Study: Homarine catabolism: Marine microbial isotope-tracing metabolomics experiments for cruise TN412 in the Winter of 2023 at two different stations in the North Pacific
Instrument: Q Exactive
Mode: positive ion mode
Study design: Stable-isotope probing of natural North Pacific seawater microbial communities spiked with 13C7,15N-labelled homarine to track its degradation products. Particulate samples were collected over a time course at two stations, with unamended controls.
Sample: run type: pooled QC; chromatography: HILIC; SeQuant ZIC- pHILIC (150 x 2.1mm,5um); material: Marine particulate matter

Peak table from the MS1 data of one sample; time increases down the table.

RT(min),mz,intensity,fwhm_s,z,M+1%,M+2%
1.66,115.076,6.2e4,31,-,-,-
1.66,468.244,6.0e4,13,-,-,-
1.66,416.249,5.9e4,6,-,-,-
1.66,347.185,5.6e4,24,-,-,-
1.66,340.212,5.1e4,17,-,-,-
1.66,400.245,4.4e4,9,-,-,-
1.66,113.060,4.1e4,11,-,-,-
1.66,474.201,3.8e4,8,-,-,-
1.66,320.905,3.3e4,14,-,-,-
1.67,246.243,2.5e5,22,-,-,-
1.67,298.201,1.6e5,10,-,-,-
1.67,197.117,9.1e4,11,-,-,-
1.67,371.183,8.6e4,13,-,-,-
1.67,384.238,7.0e4,19,-,-,-
1.67,208.191,6.9e4,11,-,-,-
1.67,253.143,6.8e4,11,-,-,-
1.67,862.813,5.3e4,20,-,-,-
1.67,520.333,5.1e4,19,-,-,-
1.67,304.285,4.5e4,7,-,-,-
1.67,123.081,4.3e4,36,-,-,-
1.67,295.154,4.3e4,8,-,-,-
1.67,303.157,4.3e4,13,-,-,-
1.67,426.249,3.5e4,11,-,-,-
1.67,84.081,3.1e4,5,-,-,-
1.69,196.170,2.7e5,12,-,-,-
1.69,171.149,2.3e5,22,-,-,-
1.69,288.253,1.9e5,20,-,-,-
1.69,476.307,1.1e5,15,-,-,-
1.69,149.117,9.3e4,9,-,-,-
1.69,372.223,9.1e4,10,-,-,-
1.69,251.186,8.7e4,15,-,-,-
1.69,133.086,7.4e4,12,-,-,-
1.69,275.126,6.9e4,9,-,-,-
1.69,216.196,6.4e4,17,-,-,-
1.69,375.215,6.3e4,15,-,-,-
1.69,398.290,5.9e4,12,-,-,-
1.69,215.164,5.2e4,41,-,-,-
1.69,281.175,5.2e4,17,-,-,-
1.69,286.213,5.0e4,23,-,-,-
1.69,303.121,4.8e4,10,-,-,-
